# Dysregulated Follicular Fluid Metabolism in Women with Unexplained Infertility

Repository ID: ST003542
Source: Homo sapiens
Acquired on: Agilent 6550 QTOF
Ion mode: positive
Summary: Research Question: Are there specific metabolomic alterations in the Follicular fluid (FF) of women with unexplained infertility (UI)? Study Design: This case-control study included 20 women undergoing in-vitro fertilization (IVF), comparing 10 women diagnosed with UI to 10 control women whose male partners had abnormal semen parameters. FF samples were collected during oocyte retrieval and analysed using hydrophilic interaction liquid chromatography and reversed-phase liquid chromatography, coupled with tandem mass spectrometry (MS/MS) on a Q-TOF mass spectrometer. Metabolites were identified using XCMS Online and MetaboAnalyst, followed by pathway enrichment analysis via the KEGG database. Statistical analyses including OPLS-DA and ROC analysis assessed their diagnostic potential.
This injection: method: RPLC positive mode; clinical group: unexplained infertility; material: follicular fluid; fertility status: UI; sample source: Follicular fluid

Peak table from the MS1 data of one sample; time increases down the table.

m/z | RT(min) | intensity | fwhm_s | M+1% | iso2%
215.0170 | 18.07 | 5.2e2 | 32 | - | -
252.1052 | 18.07 | 5.0e2 | 26 | - | -
112.0046 | 18.07 | 4.1e2 | 18 | - | -
281.0882 | 18.07 | 3.8e2 | 15 | - | -
122.0945 | 18.13 | 4.8e2 | 105 | - | -
310.3049 | 18.13 | 4.2e2 | 12 | - | -
364.7178 | 18.13 | 4.1e2 | 76 | - | -
250.0547 | 18.13 | 4.0e2 | 29 | - | -
122.0462 | 18.18 | 9.7e2 | 131 | - | -
235.0705 | 18.18 | 7.2e2 | 38 | - | -
160.0155 | 18.18 | 4.0e2 | 26 | - | -
149.9963 | 18.18 | 3.2e2 | 13 | - | -
188.0633 | 18.22 | 6.0e2 | 29 | - | -
101.0295 | 18.22 | 4.1e2 | 20 | - | -
331.0211 | 18.22 | 4.0e2 | 18 | - | -
245.9184 | 18.22 | 3.6e2 | 40 | - | -
243.1036 | 18.22 | 3.4e2 | 14 | - | -
155.0379 | 18.26 | 1.2e3 | 221 | - | -
146.0587 | 18.26 | 9.2e2 | 102 | - | -
174.1088 | 18.26 | 5.3e2 | 19 | - | -
128.1411 | 18.26 | 4.5e2 | 37 | - | -
128.5562 | 18.26 | 3.9e2 | 47 | - | -
192.9280 | 18.32 | 8.2e2 | 57 | - | -
164.0346 | 18.32 | 7.9e2 | 32 | - | -
195.0034 | 18.32 | 7.7e2 | 102 | - | -
159.0637 | 18.32 | 7.6e2 | 101 | - | -
144.9795 | 18.32 | 7.1e2 | 42 | - | -
175.1124 | 18.32 | 6.3e2 | 42 | - | -
202.9992 | 18.32 | 5.9e2 | 35 | - | -
194.0095 | 18.32 | 5.6e2 | 53 | - | -
231.0839 | 18.32 | 4.6e2 | 25 | - | -
182.0755 | 18.32 | 4.5e2 | 38 | - | -
115.9782 | 18.32 | 3.7e2 | 34 | - | -
265.0602 | 18.32 | 3.1e2 | 26 | - | -
187.9722 | 18.32 | 2.8e2 | 24 | - | -
129.0531 | 18.37 | 1.0e3 | 221 | - | -
164.9212 | 18.37 | 7.1e2 | 45 | - | -
143.0777 | 18.37 | 6.9e2 | 48 | - | -
256.0448 | 18.37 | 5.7e2 | 105 | - | -
216.0600 | 18.37 | 5.6e2 | 146 | - | -
170.9919 | 18.37 | 5.4e2 | 59 | - | -
205.0346 | 18.37 | 5.0e2 | 38 | - | -
301.9616 | 18.37 | 4.1e2 | 162 | - | -
146.9490 | 18.37 | 3.4e2 | 34 | - | -
360.9282 | 18.37 | 2.8e2 | 32 | - | -
215.0890 | 18.41 | 7.2e2 | 34 | - | -
153.0624 | 18.41 | 6.6e2 | 23 | - | -
174.0713 | 18.41 | 5.4e2 | 37 | - | -
304.9044 | 18.41 | 5.0e2 | 68 | - | -
173.1263 | 18.41 | 5.0e2 | 123 | - | -
281.0904 | 18.41 | 4.8e2 | 20 | - | -
146.0246 | 18.41 | 3.9e2 | 48 | - | -
252.7971 | 18.41 | 3.4e2 | 25 | - | -
114.0531 | 18.45 | 1.1e3 | 38 | - | -
122.5048 | 18.45 | 4.0e2 | 35 | - | -
180.9116 | 18.45 | 3.3e2 | 20 | - | -
134.0697 | 18.45 | 3.2e2 | 32 | - | -
234.0345 | 18.50 | 5.0e2 | 40 | - | -
166.0481 | 18.50 | 4.8e2 | 41 | - | -
259.1106 | 18.50 | 3.8e2 | 20 | - | -
262.9263 | 18.54 | 7.7e2 | 83 | - | -
129.5512 | 18.54 | 7.6e2 | 121 | - | -
101.0193 | 18.54 | 7.4e2 | 31 | - | -
622.0214 | 18.54 | 4.2e2 | 26 | - | -
230.0973 | 18.54 | 3.9e2 | 22 | - | -
126.9924 | 18.54 | 3.8e2 | 24 | - | -
229.0614 | 18.58 | 6.2e2 | 72 | - | -
254.8952 | 18.58 | 5.9e2 | 79 | - | -
244.8658 | 18.58 | 4.9e2 | 102 | - | -
128.9597 | 18.58 | 4.8e2 | 30 | - | -
131.0490 | 18.58 | 4.3e2 | 79 | - | -
116.9710 | 18.58 | 4.0e2 | 35 | - | -
192.0592 | 18.58 | 3.8e2 | 32 | - | -
110.0064 | 18.58 | 3.1e2 | 21 | - | -
141.0366 | 18.63 | 1.1e3 | 98 | - | -
174.0551 | 18.63 | 8.6e2 | 38 | - | -
378.9355 | 18.63 | 8.3e2 | 138 | - | -
170.0461 | 18.63 | 6.7e2 | 167 | - | -
135.0107 | 18.63 | 5.1e2 | 103 | - | -
312.7699 | 18.63 | 5.0e2 | 61 | - | -
136.9284 | 18.63 | 4.8e2 | 105 | - | -
271.0546 | 18.63 | 4.7e2 | 56 | - | -
161.0107 | 18.63 | 4.1e2 | 30 | - | -
161.0919 | 18.63 | 3.1e2 | 28 | - | -
161.0529 | 18.70 | 1.2e3 | 93 | - | -
137.0347 | 18.70 | 1.0e3 | 41 | - | -
156.9757 | 18.70 | 7.9e2 | 78 | - | -
101.0316 | 18.70 | 6.4e2 | 26 | - | -
268.0998 | 18.70 | 6.0e2 | 160 | - | -
203.0493 | 18.70 | 5.7e2 | 15 | - | -
108.5413 | 18.70 | 4.9e2 | 60 | - | -
211.1289 | 18.70 | 4.5e2 | 26 | - | -
241.9519 | 18.70 | 3.9e2 | 34 | - | -
268.9441 | 18.70 | 3.4e2 | 36 | - | -
157.0490 | 18.75 | 8.6e2 | 50 | - | -
181.0156 | 18.75 | 6.6e2 | 21 | - | -
100.5308 | 18.75 | 6.4e2 | 155 | - | -
120.0289 | 18.75 | 5.1e2 | 39 | - | -
126.9890 | 18.75 | 4.3e2 | 52 | - | -
213.0690 | 18.75 | 4.1e2 | 33 | - | -
300.8275 | 18.75 | 4.1e2 | 93 | - | -
156.0994 | 18.75 | 4.1e2 | 13 | - | -
225.0636 | 18.75 | 3.9e2 | 38 | - | -
250.0543 | 18.75 | 3.4e2 | 15 | - | -
326.9598 | 18.75 | 3.4e2 | 36 | - | -
223.1273 | 18.75 | 3.1e2 | 44 | - | -
110.5395 | 18.80 | 1.8e3 | 52 | - | -
114.0581 | 18.80 | 9.4e2 | 29 | - | -
211.0834 | 18.80 | 7.6e2 | 96 | - | -
132.8994 | 18.80 | 7.2e2 | 82 | - | -
194.8560 | 18.80 | 6.0e2 | 127 | - | -
101.0170 | 18.80 | 6.0e2 | 36 | - | -
111.0085 | 18.80 | 5.8e2 | 103 | - | -
204.8851 | 18.80 | 5.8e2 | 113 | - | -
102.9465 | 18.80 | 5.6e2 | 25 | - | -
131.9836 | 18.80 | 5.3e2 | 20 | - | -
370.8762 | 18.80 | 4.8e2 | 111 | - | -
286.9305 | 18.80 | 4.5e2 | 106 | - | -
109.5391 | 18.80 | 3.9e2 | 46 | - | -
174.0528 | 18.84 | 1.1e3 | 38 | - | -
127.0708 | 18.84 | 1.1e3 | 33 | - | -
252.8979 | 18.84 | 1.0e3 | 103 | - | -
215.0160 | 18.84 | 5.2e2 | 92 | - | -
221.0213 | 18.84 | 4.6e2 | 53 | - | -
150.0879 | 18.84 | 4.4e2 | 65 | - | -
360.9483 | 18.84 | 3.8e2 | 33 | - | -
173.0463 | 18.91 | 2.7e3 | 191 | - | -
133.9684 | 18.91 | 1.5e3 | 285 | - | -
119.5486 | 18.91 | 1.3e3 | 41 | - | -
128.5741 | 18.91 | 6.6e2 | 65 | - | -
360.6982 | 18.91 | 5.1e2 | 56 | - | -
214.0741 | 18.91 | 4.4e2 | 62 | - | -
428.9175 | 18.91 | 4.2e2 | 47 | - | -
203.0443 | 18.96 | 8.5e2 | 23 | - | -
164.0410 | 18.96 | 5.7e2 | 26 | - | -
101.0262 | 18.96 | 5.6e2 | 23 | - | -
284.9286 | 18.96 | 4.7e2 | 61 | - | -
220.0901 | 18.96 | 4.1e2 | 35 | - | -
320.8947 | 19.01 | 8.4e2 | 114 | - | -
190.0446 | 19.01 | 5.6e2 | 53 | - | -
179.1394 | 19.01 | 4.6e2 | 58 | - | -
180.9484 | 19.01 | 4.4e2 | 19 | - | -
121.0363 | 19.06 | 1.6e3 | 26 | - | -
118.9921 | 19.06 | 7.2e2 | 228 | - | -
256.0419 | 19.06 | 5.6e2 | 38 | - | -
205.0400 | 19.06 | 5.0e2 | 49 | - | -
101.9919 | 19.06 | 4.8e2 | 79 | - | -
428.8349 | 19.06 | 4.0e2 | 32 | - | -
161.0143 | 19.06 | 3.2e2 | 26 | - | -
196.8566 | 19.06 | 3.1e2 | 36 | - | -
194.0086 | 19.13 | 5.8e2 | 96 | - | -
219.1119 | 19.13 | 5.7e2 | 62 | - | -
242.9193 | 19.13 | 5.0e2 | 124 | - | -
114.9645 | 19.13 | 4.4e2 | 147 | - | -
255.2281 | 19.13 | 4.2e2 | 33 | - | -
231.0821 | 19.13 | 3.9e2 | 26 | - | -
117.9541 | 19.13 | 3.0e2 | 16 | - | -
215.0871 | 19.19 | 9.1e2 | 170 | - | -
229.0089 | 19.19 | 5.7e2 | 90 | - | -
369.3459 | 19.19 | 5.0e2 | 96 | - | -
245.9179 | 19.19 | 4.8e2 | 20 | - | -
357.0555 | 19.19 | 4.7e2 | 51 | - | -
320.9674 | 19.19 | 4.7e2 | 84 | - | -
255.1023 | 19.19 | 4.5e2 | 28 | - | -
221.1505 | 19.19 | 3.9e2 | 23 | - | -
383.3243 | 19.19 | 3.8e2 | 92 | - | -
343.9630 | 19.19 | 3.6e2 | 41 | - | -
105.0431 | 19.19 | 3.1e2 | 30 | - | -
167.1396 | 19.19 | 2.9e2 | 22 | - | -
154.1302 | 19.19 | 2.8e2 | 29 | - | -
120.0493 | 19.23 | 1.1e3 | 167 | - | -
112.0046 | 19.23 | 6.5e2 | 84 | - | -
275.9775 | 19.23 | 5.6e2 | 77 | - | -
178.1043 | 19.23 | 5.2e2 | 103 | - | -
103.9535 | 19.23 | 4.4e2 | 79 | - | -
183.9111 | 19.23 | 3.8e2 | 90 | - | -
234.0351 | 19.23 | 3.6e2 | 23 | - | -
215.0554 | 19.28 | 9.6e2 | 160 | - | -
159.0675 | 19.28 | 7.4e2 | 37 | - | -
174.0719 | 19.28 | 6.2e2 | 19 | - | -
229.0626 | 19.28 | 5.3e2 | 120 | - | -
157.9721 | 19.28 | 5.0e2 | 46 | - | -
122.0234 | 19.28 | 4.7e2 | 75 | - | -
297.9969 | 19.28 | 4.4e2 | 67 | - | -
234.9997 | 19.28 | 3.6e2 | 19 | - | -
143.9568 | 19.28 | 3.5e2 | 35 | - | -
138.9881 | 19.28 | 3.3e2 | 24 | - | -
209.1135 | 19.33 | 6.4e2 | 36 | - | -
166.0838 | 19.33 | 5.6e2 | 147 | - | -
252.1062 | 19.33 | 3.9e2 | 35 | - | -
257.0961 | 19.33 | 3.4e2 | 19 | - | -
162.1090 | 19.33 | 3.2e2 | 33 | - | -
133.0981 | 19.35 | 5.8e2 | 73 | - | -
134.0584 | 19.35 | 5.5e2 | 73 | - | -
117.9912 | 19.35 | 5.0e2 | 61 | - | -
181.1191 | 19.35 | 5.0e2 | 139 | - | -
175.1113 | 19.35 | 4.3e2 | 52 | - | -
278.9682 | 19.35 | 3.8e2 | 39 | - | -
148.0011 | 19.35 | 3.4e2 | 55 | - | -
302.9541 | 19.35 | 3.3e2 | 16 | - | -
164.0430 | 19.39 | 6.2e2 | 33 | - | -
171.0553 | 19.39 | 5.8e2 | 41 | - | -
216.0238 | 19.39 | 5.0e2 | 67 | - | -
486.7930 | 19.39 | 4.6e2 | 47 | - | -
360.6982 | 19.39 | 4.5e2 | 50 | - | -
243.0790 | 19.39 | 3.4e2 | 16 | - | -
302.8238 | 19.44 | 6.6e2 | 114 | - | -
199.9741 | 19.44 | 5.9e2 | 68 | - | -
128.5557 | 19.44 | 5.5e2 | 60 | - | -
156.9783 | 19.44 | 5.4e2 | 45 | - | -
166.0485 | 19.44 | 5.2e2 | 109 | - | -
201.9992 | 19.44 | 3.2e2 | 12 | - | -
310.3048 | 19.44 | 3.0e2 | 33 | - | -
165.0162 | 19.50 | 6.7e2 | 111 | - | -
129.0711 | 19.50 | 6.2e2 | 30 | - | -
101.0188 | 19.50 | 5.3e2 | 34 | - | -
358.8698 | 19.50 | 4.5e2 | 73 | - | -
281.0893 | 19.50 | 4.5e2 | 84 | - | -
252.7972 | 19.50 | 3.4e2 | 42 | - | -
140.9871 | 19.54 | 5.7e2 | 19 | - | -
178.9919 | 19.54 | 4.9e2 | 53 | - | -
102.9461 | 19.54 | 4.4e2 | 37 | - | -
120.0290 | 19.54 | 4.3e2 | 26 | - | -
259.1102 | 19.54 | 3.3e2 | 50 | - | -
317.9630 | 19.54 | 3.2e2 | 26 | - | -
172.0138 | 19.59 | 1.4e3 | 23 | - | -
156.5749 | 19.59 | 6.1e2 | 72 | - | -
155.0678 | 19.59 | 5.9e2 | 103 | - | -
275.0059 | 19.59 | 5.4e2 | 67 | - | -
521.5048 | 19.59 | 3.7e2 | 47 | - | -
149.0927 | 19.63 | 6.1e2 | 59 | - | -
195.0970 | 19.63 | 4.9e2 | 23 | - | -
248.0303 | 19.63 | 3.4e2 | 33 | - | -
518.4849 | 19.63 | 3.2e2 | 13 | - | -
299.0977 | 19.63 | 2.9e2 | 21 | - | -
186.9961 | 19.68 | 6.7e2 | 44 | - | -
227.0126 | 19.68 | 5.3e2 | 30 | - | -
219.0178 | 19.68 | 4.9e2 | 48 | - | -
148.0931 | 19.68 | 4.9e2 | 49 | - | -
160.0934 | 19.68 | 4.5e2 | 70 | - | -
250.0535 | 19.68 | 3.9e2 | 55 | - | -
345.0198 | 19.68 | 3.5e2 | 56 | - | -
146.9768 | 19.68 | 3.4e2 | 30 | - | -
200.9980 | 19.72 | 1.0e3 | 69 | - | -
174.0528 | 19.72 | 9.8e2 | 173 | - | -
157.0501 | 19.72 | 8.7e2 | 72 | - | -
195.1336 | 19.72 | 7.6e2 | 151 | - | -
253.2123 | 19.72 | 5.0e2 | 64 | - | -
223.0913 | 19.72 | 4.9e2 | 33 | - | -
369.3460 | 19.72 | 4.4e2 | 191 | - | -
542.5869 | 19.72 | 4.1e2 | 42 | - | -
377.8925 | 19.72 | 3.9e2 | 22 | - | -
370.8098 | 19.72 | 3.5e2 | 22 | - | -
142.0842 | 19.72 | 2.7e2 | 23 | - | -
180.0198 | 19.76 | 7.5e2 | 16 | - | -
128.5740 | 19.76 | 6.8e2 | 64 | - | -
235.0693 | 19.76 | 5.7e2 | 32 | - | -
129.0994 | 19.76 | 5.2e2 | 105 | - | -
129.0653 | 19.76 | 4.8e2 | 29 | - | -
188.0880 | 19.76 | 4.3e2 | 35 | - | -
282.0778 | 19.76 | 3.6e2 | 16 | - | -
236.0715 | 19.76 | 3.5e2 | 12 | - | -
120.0872 | 19.78 | 9.6e2 | 70 | - | -
239.9726 | 19.78 | 5.3e2 | 20 | - | -
234.0752 | 19.78 | 4.5e2 | 30 | - | -
132.0414 | 19.78 | 4.3e2 | 22 | - | -
254.0847 | 19.78 | 3.2e2 | 14 | - | -
238.0992 | 19.78 | 3.1e2 | 15 | - | -
208.9520 | 19.82 | 6.9e2 | 139 | - | -
144.9792 | 19.82 | 6.6e2 | 21 | - | -
150.0881 | 19.82 | 5.5e2 | 45 | - | -
214.0714 | 19.82 | 5.1e2 | 74 | - | -
241.9525 | 19.82 | 4.9e2 | 70 | - | -
213.0702 | 19.82 | 4.6e2 | 50 | - | -
202.0027 | 19.82 | 2.4e2 | 15 | - | -
127.0711 | 19.89 | 1.1e3 | 133 | - | -
190.0670 | 19.89 | 8.3e2 | 58 | - | -
156.0988 | 19.89 | 4.9e2 | 69 | - | -
392.9475 | 19.89 | 4.2e2 | 47 | - | -
182.0774 | 19.89 | 4.1e2 | 63 | - | -
362.8584 | 19.89 | 3.6e2 | 40 | - | -
147.0515 | 19.92 | 1.5e3 | 179 | - | -
201.0701 | 19.92 | 9.8e2 | 62 | - | -
188.0649 | 19.92 | 7.3e2 | 96 | - | -
213.0152 | 19.92 | 7.0e2 | 29 | - | -
198.1195 | 19.92 | 3.9e2 | 85 | - | -
181.0140 | 19.96 | 7.2e2 | 137 | - | -
123.1144 | 19.96 | 5.3e2 | 153 | - | -
197.0735 | 19.96 | 5.1e2 | 30 | - | -
129.9692 | 19.96 | 4.1e2 | 14 | - | -
334.9445 | 19.96 | 4.0e2 | 43 | - | -
110.0074 | 19.96 | 3.9e2 | 22 | - | -
207.1341 | 19.96 | 3.8e2 | 44 | - | -
241.0183 | 19.96 | 3.4e2 | 20 | - | -
172.0063 | 19.98 | 2.1e3 | 24 | - | -
141.0366 | 19.98 | 9.7e2 | 60 | - | -
131.9851 | 19.98 | 5.4e2 | 17 | - | -
128.9600 | 19.98 | 4.6e2 | 49 | - | -
171.0985 | 19.98 | 4.0e2 | 45 | - | -
131.0502 | 20.02 | 4.4e2 | 49 | - | -
237.0641 | 20.02 | 4.1e2 | 56 | - | -
176.0784 | 20.02 | 3.4e2 | 20 | - | -
249.9784 | 20.02 | 3.0e2 | 22 | - | -
312.7700 | 20.08 | 4.3e2 | 49 | - | -
149.1294 | 20.08 | 3.7e2 | 22 | - | -
219.0229 | 20.08 | 3.5e2 | 20 | - | -
184.9843 | 20.08 | 3.0e2 | 21 | - | -
209.1134 | 20.12 | 6.1e2 | 70 | - | -
219.1129 | 20.12 | 4.1e2 | 19 | - | -
358.8693 | 20.12 | 3.9e2 | 24 | - | -
251.0854 | 20.16 | 4.8e2 | 17 | - | -
181.9845 | 20.16 | 4.5e2 | 35 | - | -
231.0824 | 20.16 | 3.9e2 | 38 | - | -
122.0466 | 20.17 | 1.1e3 | 58 | - | -
267.0751 | 20.17 | 5.8e2 | 140 | - | -
129.0689 | 20.17 | 5.2e2 | 56 | - | -
160.0001 | 20.17 | 4.3e2 | 33 | - | -
170.9930 | 20.17 | 4.2e2 | 13 | - | -
478.6121 | 20.17 | 3.7e2 | 100 | - | -
187.0010 | 20.21 | 8.3e2 | 60 | - | -
199.0902 | 20.21 | 5.7e2 | 12 | - | -
131.9797 | 20.21 | 5.1e2 | 12 | - | -
172.1664 | 20.21 | 4.7e2 | 15 | - | -
257.2628 | 20.21 | 4.6e2 | 32 | - | -
320.8950 | 20.21 | 3.8e2 | 18 | - | -
218.0541 | 20.21 | 3.8e2 | 27 | - | -
312.3211 | 20.21 | 3.4e2 | 26 | - | -
284.9328 | 20.29 | 4.1e2 | 55 | - | -
334.9051 | 20.29 | 3.6e2 | 12 | - | -
261.1268 | 20.29 | 3.3e2 | 56 | - | -
137.0635 | 20.32 | 2.1e3 | 13 | - | -
161.0537 | 20.32 | 7.3e2 | 10 | - | -
214.0123 | 20.32 | 5.6e2 | 139 | - | -
102.0118 | 20.32 | 3.1e2 | 15 | - | -
236.1454 | 20.34 | 7.7e2 | 32 | - | -
120.0998 | 20.34 | 5.7e2 | 26 | - | -
157.9702 | 20.34 | 4.2e2 | 26 | - | -
258.9644 | 20.34 | 3.8e2 | 20 | - | -
147.1103 | 20.35 | 8.0e2 | 99 | - | -
135.9663 | 20.35 | 5.8e2 | 93 | - | -
281.0888 | 20.35 | 5.2e2 | 54 | - | -
147.9798 | 20.35 | 4.7e2 | 24 | - | -
201.1003 | 20.35 | 4.6e2 | 9 | - | -
154.0013 | 20.35 | 3.8e2 | 25 | - | -
138.9606 | 20.35 | 3.5e2 | 21 | - | -
146.0250 | 20.35 | 3.2e2 | 20 | - | -
136.0382 | 20.37 | 6.9e2 | 23 | - | -
231.0498 | 20.37 | 6.6e2 | 74 | - | -
126.0616 | 20.37 | 6.2e2 | 70 | - | -
133.0988 | 20.37 | 6.1e2 | 56 | - | -
227.1967 | 20.37 | 3.8e2 | 35 | - | -
181.9843 | 20.37 | 3.8e2 | 17 | - | -
234.0719 | 20.37 | 3.7e2 | 23 | - | -
536.5695 | 20.37 | 3.5e2 | 23 | - | -
256.0420 | 20.41 | 5.5e2 | 33 | - | -
188.0896 | 20.41 | 4.6e2 | 18 | - | -
194.0105 | 20.41 | 4.5e2 | 23 | - | -
383.3246 | 20.41 | 3.8e2 | 73 | - | -
126.0539 | 20.47 | 8.6e2 | 62 | - | -
227.0736 | 20.47 | 5.8e2 | 41 | - | -
179.1026 | 20.47 | 5.1e2 | 109 | - | -
145.0979 | 20.47 | 5.0e2 | 201 | - | -
122.0948 | 20.47 | 4.4e2 | 37 | - | -
219.0189 | 20.47 | 3.6e2 | 22 | - | -
154.1296 | 20.47 | 3.4e2 | 66 | - | -
200.9992 | 20.51 | 6.8e2 | 75 | - | -
235.0718 | 20.51 | 6.7e2 | 79 | - | -
211.0865 | 20.51 | 4.9e2 | 48 | - | -
304.9034 | 20.51 | 4.3e2 | 9 | - | -
134.0678 | 20.51 | 4.2e2 | 22 | - | -
251.0854 | 20.51 | 4.1e2 | 12 | - | -
175.1118 | 20.51 | 4.1e2 | 6 | - | -
196.8587 | 20.51 | 3.6e2 | 15 | - | -
275.9761 | 20.51 | 3.6e2 | 29 | - | -
186.9890 | 20.54 | 7.6e2 | 18 | - | -
178.1051 | 20.54 | 4.1e2 | 26 | - | -
213.0736 | 20.54 | 4.1e2 | 48 | - | -
114.0620 | 20.56 | 8.7e2 | 212 | - | -
211.0569 | 20.56 | 8.6e2 | 20 | - | -
181.0794 | 20.56 | 7.7e2 | 46 | - | -
284.9307 | 20.56 | 4.7e2 | 17 | - | -
157.9675 | 20.56 | 4.2e2 | 21 | - | -
278.9678 | 20.56 | 3.4e2 | 13 | - | -
159.0666 | 20.58 | 6.4e2 | 44 | - | -
231.0827 | 20.58 | 5.4e2 | 18 | - | -
253.2121 | 20.58 | 5.1e2 | 19 | - | -
360.8644 | 20.58 | 4.5e2 | 25 | - | -
377.8950 | 20.58 | 3.0e2 | 16 | - | -
178.0690 | 20.64 | 9.4e2 | 23 | - | -
157.9713 | 20.64 | 5.0e2 | 31 | - | -
255.1037 | 20.64 | 4.8e2 | 21 | - | -
188.0093 | 20.64 | 4.4e2 | 20 | - | -
165.1241 | 20.64 | 3.7e2 | 33 | - | -
297.2379 | 20.64 | 3.4e2 | 43 | - | -
120.0885 | 20.69 | 9.5e2 | 22 | - | -
146.0883 | 20.69 | 5.3e2 | 18 | - | -
131.9827 | 20.69 | 4.1e2 | 19 | - | -
224.1246 | 20.69 | 4.0e2 | 20 | - | -
164.0671 | 20.69 | 3.6e2 | 40 | - | -
179.1399 | 20.69 | 3.1e2 | 12 | - | -
